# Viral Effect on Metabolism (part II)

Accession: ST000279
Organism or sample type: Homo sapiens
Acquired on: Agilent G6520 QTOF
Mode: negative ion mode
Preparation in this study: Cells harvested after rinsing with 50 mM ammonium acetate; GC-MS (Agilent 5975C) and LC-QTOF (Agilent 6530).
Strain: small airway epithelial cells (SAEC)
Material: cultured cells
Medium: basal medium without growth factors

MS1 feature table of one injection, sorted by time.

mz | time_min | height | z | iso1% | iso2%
211.063 | 7.69 | 1.4e3 | - | - | -
262.072 | 7.69 | 1.0e3 | - | - | -
234.997 | 7.69 | 9.3e2 | - | - | -
315.253 | 7.69 | 8.2e2 | - | - | -
944.938 | 7.69 | 7.7e2 | - | - | -
448.261 | 7.72 | 8.5e2 | - | - | -
352.856 | 7.74 | 1.1e3 | - | - | -
351.096 | 7.74 | 1.0e3 | - | - | -
474.966 | 7.74 | 8.3e2 | - | - | -
176.983 | 7.77 | 1.6e3 | - | - | -
194.937 | 7.77 | 1.6e3 | - | - | -
116.996 | 7.77 | 7.7e2 | - | - | -
377.188 | 7.77 | 7.6e2 | - | - | -
196.994 | 7.79 | 8.7e2 | - | - | -
347.089 | 7.79 | 8.5e2 | - | - | -
291.101 | 7.80 | 1.1e3 | - | - | -
354.853 | 7.80 | 9.6e2 | - | - | -
289.071 | 7.84 | 8.6e2 | - | - | -
279.233 | 7.84 | 7.6e2 | - | - | -
145.033 | 7.85 | 8.5e2 | - | - | -
138.019 | 7.87 | 9.6e2 | - | - | -
908.053 | 7.87 | 9.5e2 | - | - | -
432.258 | 7.87 | 8.7e2 | - | - | -
305.025 | 7.87 | 7.9e2 | - | - | -
344.985 | 7.89 | 1.3e3 | - | - | -
258.922 | 7.89 | 9.0e2 | - | - | -
327.013 | 7.90 | 1.4e3 | - | - | -
192.068 | 7.90 | 8.1e2 | - | - | -
244.982 | 7.90 | 7.8e2 | - | - | -
286.911 | 7.92 | 1.0e3 | - | - | -
307.013 | 7.94 | 1.0e3 | - | - | -
214.144 | 7.97 | 1.2e3 | - | - | -
165.019 | 8.00 | 8.0e2 | - | - | -
186.974 | 8.02 | 1.1e3 | - | - | -
530.964 | 8.02 | 1.1e3 | - | - | -
447.273 | 8.05 | 1.1e3 | - | - | -
276.050 | 8.05 | 1.0e3 | - | - | -
341.025 | 8.05 | 9.9e2 | - | - | -
194.937 | 8.07 | 1.6e3 | - | - | -
347.014 | 8.07 | 8.6e2 | - | - | -
318.148 | 8.07 | 8.4e2 | - | - | -
176.926 | 8.07 | 8.4e2 | - | - | -
433.291 | 8.09 | 1.5e3 | - | - | -
279.232 | 8.09 | 7.9e2 | - | - | -
183.009 | 8.10 | 1.1e3 | - | - | -
235.042 | 8.10 | 7.6e2 | - | - | -
194.986 | 8.12 | 1.3e3 | - | - | -
174.957 | 8.12 | 1.1e3 | - | - | -
352.037 | 8.12 | 7.6e2 | - | - | -
174.954 | 8.14 | 1.1e3 | - | - | -
234.999 | 8.17 | 1.0e3 | - | - | -
430.973 | 8.19 | 1.7e3 | - | - | -
706.993 | 8.19 | 1.0e3 | - | - | -
217.072 | 8.20 | 1.0e3 | - | - | -
231.086 | 8.22 | 9.1e2 | - | - | -
325.183 | 8.24 | 1.3e3 | - | - | -
447.274 | 8.25 | 9.5e2 | - | - | -
286.045 | 8.25 | 8.3e2 | - | - | -
211.064 | 8.27 | 1.6e3 | - | - | -
432.263 | 8.27 | 9.4e2 | - | - | -
344.982 | 8.29 | 1.4e3 | - | - | -
365.263 | 8.32 | 1.3e3 | - | - | -
234.047 | 8.32 | 1.0e3 | - | - | -
265.150 | 8.32 | 8.5e2 | - | - | -
448.263 | 8.32 | 8.0e2 | - | - | -
461.293 | 8.32 | 8.0e2 | - | - | -
347.088 | 8.32 | 7.7e2 | - | - | -
263.039 | 8.34 | 1.6e3 | - | - | -
174.956 | 8.34 | 1.1e3 | - | - | -
262.072 | 8.35 | 1.0e3 | - | - | -
341.027 | 8.35 | 1.0e3 | - | - | -
416.267 | 8.37 | 1.3e3 | - | - | -
289.073 | 8.37 | 1.0e3 | - | - | -
347.011 | 8.37 | 9.9e2 | - | - | -
269.043 | 8.40 | 1.2e3 | - | - | -
312.985 | 8.40 | 1.0e3 | - | - | -
414.253 | 8.40 | 9.8e2 | - | - | -
244.988 | 8.40 | 8.2e2 | - | - | -
195.042 | 8.40 | 7.8e2 | - | - | -
199.170 | 8.42 | 1.7e3 | - | - | -
265.148 | 8.42 | 1.1e3 | - | - | -
194.056 | 8.42 | 1.0e3 | - | - | -
262.075 | 8.44 | 9.0e2 | - | - | -
249.973 | 8.44 | 8.1e2 | - | - | -
165.019 | 8.45 | 8.0e2 | - | - | -
257.047 | 8.47 | 1.2e3 | - | - | -
183.019 | 8.47 | 1.1e3 | - | - | -
217.075 | 8.47 | 9.8e2 | - | - | -
388.814 | 8.47 | 8.7e2 | - | - | -
114.926 | 8.47 | 7.8e2 | - | - | -
263.044 | 8.49 | 1.7e3 | - | - | -
271.011 | 8.50 | 1.1e3 | - | - | -
341.025 | 8.50 | 9.8e2 | - | - | -
213.186 | 8.50 | 7.6e2 | - | - | -
194.936 | 8.52 | 1.3e3 | - | - | -
276.047 | 8.52 | 1.0e3 | - | - | -
351.097 | 8.52 | 9.4e2 | - | - | -
580.963 | 8.52 | 8.1e2 | - | - | -
185.154 | 8.54 | 9.7e2 | - | - | -
339.200 | 8.54 | 7.8e2 | - | - | -
607.380 | 8.55 | 1.0e3 | - | - | -
263.100 | 8.55 | 7.8e2 | - | - | -
258.924 | 8.57 | 1.1e3 | - | - | -
447.270 | 8.57 | 9.6e2 | - | - | -
365.264 | 8.60 | 1.2e3 | - | - | -
968.997 | 8.60 | 9.1e2 | 1 | 27 | -
347.086 | 8.60 | 8.5e2 | - | - | -
234.999 | 8.62 | 1.2e3 | - | - | -
258.920 | 8.62 | 1.2e3 | - | - | -
262.072 | 8.62 | 1.0e3 | - | - | -
339.195 | 8.62 | 8.1e2 | - | - | -
329.091 | 8.62 | 8.0e2 | - | - | -
327.015 | 8.65 | 1.5e3 | - | - | -
316.064 | 8.65 | 1.1e3 | - | - | -
217.070 | 8.67 | 9.6e2 | - | - | -
250.035 | 8.67 | 9.5e2 | - | - | -
208.934 | 8.69 | 1.7e3 | - | - | -
307.013 | 8.69 | 1.3e3 | - | - | -
289.075 | 8.69 | 9.6e2 | - | - | -
388.133 | 8.69 | 8.3e2 | - | - | -
132.998 | 8.69 | 8.0e2 | - | - | -
145.058 | 8.69 | 7.7e2 | - | - | -
244.985 | 8.72 | 9.9e2 | - | - | -
326.018 | 8.72 | 8.7e2 | - | - | -
289.070 | 8.72 | 7.7e2 | - | - | -
250.981 | 8.74 | 9.7e2 | - | - | -
156.954 | 8.74 | 8.4e2 | - | - | -
286.911 | 8.75 | 1.1e3 | - | - | -
176.982 | 8.77 | 1.6e3 | - | - | -
194.906 | 8.77 | 8.0e2 | - | - | -
269.245 | 8.79 | 9.8e2 | - | - | -
156.950 | 8.79 | 9.6e2 | - | - | -
145.061 | 8.80 | 1.0e3 | - | - | -
277.048 | 8.80 | 9.8e2 | - | - | -
318.151 | 8.80 | 7.7e2 | - | - | -
341.029 | 8.82 | 1.3e3 | - | - | -
194.984 | 8.82 | 1.1e3 | - | - | -
388.811 | 8.82 | 1.0e3 | - | - | -
194.056 | 8.82 | 9.9e2 | - | - | -
265.027 | 8.84 | 1.3e3 | - | - | -
407.275 | 8.84 | 8.8e2 | - | - | -
419.242 | 8.84 | 8.0e2 | - | - | -
287.097 | 8.84 | 7.9e2 | - | - | -
261.125 | 8.84 | 7.6e2 | - | - | -
605.996 | 8.87 | 1.1e3 | - | - | -
448.263 | 8.87 | 9.9e2 | - | - | -
119.976 | 8.87 | 8.1e2 | - | - | -
447.275 | 8.87 | 7.9e2 | - | - | -
365.256 | 8.89 | 1.1e3 | - | - | -
215.038 | 8.89 | 1.0e3 | - | - | -
116.998 | 8.89 | 8.9e2 | - | - | -
196.995 | 8.89 | 8.7e2 | - | - | -
327.014 | 8.90 | 1.4e3 | - | - | -
183.006 | 8.90 | 1.1e3 | - | - | -
174.956 | 8.90 | 9.2e2 | - | - | -
347.011 | 8.94 | 1.1e3 | - | - | -
119.136 | 8.94 | 1.1e3 | - | - | -
316.059 | 8.94 | 1.0e3 | - | - | -
194.988 | 8.94 | 9.5e2 | - | - | -
318.145 | 8.94 | 7.9e2 | - | - | -
275.103 | 8.95 | 1.3e3 | - | - | -
114.926 | 8.95 | 8.8e2 | - | - | -
263.103 | 8.95 | 7.6e2 | - | - | -
217.004 | 8.97 | 9.8e2 | - | - | -
145.057 | 8.97 | 9.3e2 | - | - | -
265.023 | 8.97 | 9.2e2 | - | - | -
210.923 | 8.97 | 8.9e2 | - | - | -
271.004 | 8.99 | 1.3e3 | - | - | -
276.049 | 9.00 | 9.6e2 | - | - | -
461.283 | 9.00 | 8.5e2 | - | - | -
294.982 | 9.00 | 7.7e2 | - | - | -
207.199 | 9.02 | 1.1e3 | - | - | -
231.084 | 9.02 | 9.3e2 | - | - | -
318.150 | 9.04 | 8.4e2 | - | - | -
305.027 | 9.05 | 1.0e3 | - | - | -
744.953 | 9.07 | 1.1e3 | - | - | -
244.988 | 9.07 | 1.0e3 | - | - | -
434.281 | 9.07 | 7.6e2 | - | - | -
156.954 | 9.09 | 1.2e3 | - | - | -
217.076 | 9.09 | 8.2e2 | - | - | -
275.107 | 9.10 | 1.3e3 | - | - | -
365.264 | 9.10 | 1.3e3 | - | - | -
165.021 | 9.10 | 1.3e3 | - | - | -
388.816 | 9.12 | 1.1e3 | - | - | -
341.027 | 9.12 | 9.8e2 | - | - | -
289.076 | 9.12 | 8.8e2 | - | - | -
194.985 | 9.14 | 1.0e3 | - | - | -
318.145 | 9.15 | 7.9e2 | - | - | -
263.040 | 9.17 | 1.6e3 | - | - | -
276.047 | 9.17 | 9.6e2 | - | - | -
344.984 | 9.19 | 1.2e3 | - | - | -
262.073 | 9.20 | 1.2e3 | - | - | -
129.090 | 9.20 | 1.1e3 | - | - | -
244.986 | 9.20 | 8.3e2 | - | - | -
116.999 | 9.22 | 8.4e2 | - | - | -
234.049 | 9.24 | 1.1e3 | - | - | -
265.029 | 9.24 | 8.8e2 | - | - | -
352.039 | 9.24 | 8.1e2 | - | - | -
253.073 | 9.25 | 1.7e3 | - | - | -
207.199 | 9.27 | 1.0e3 | - | - | -
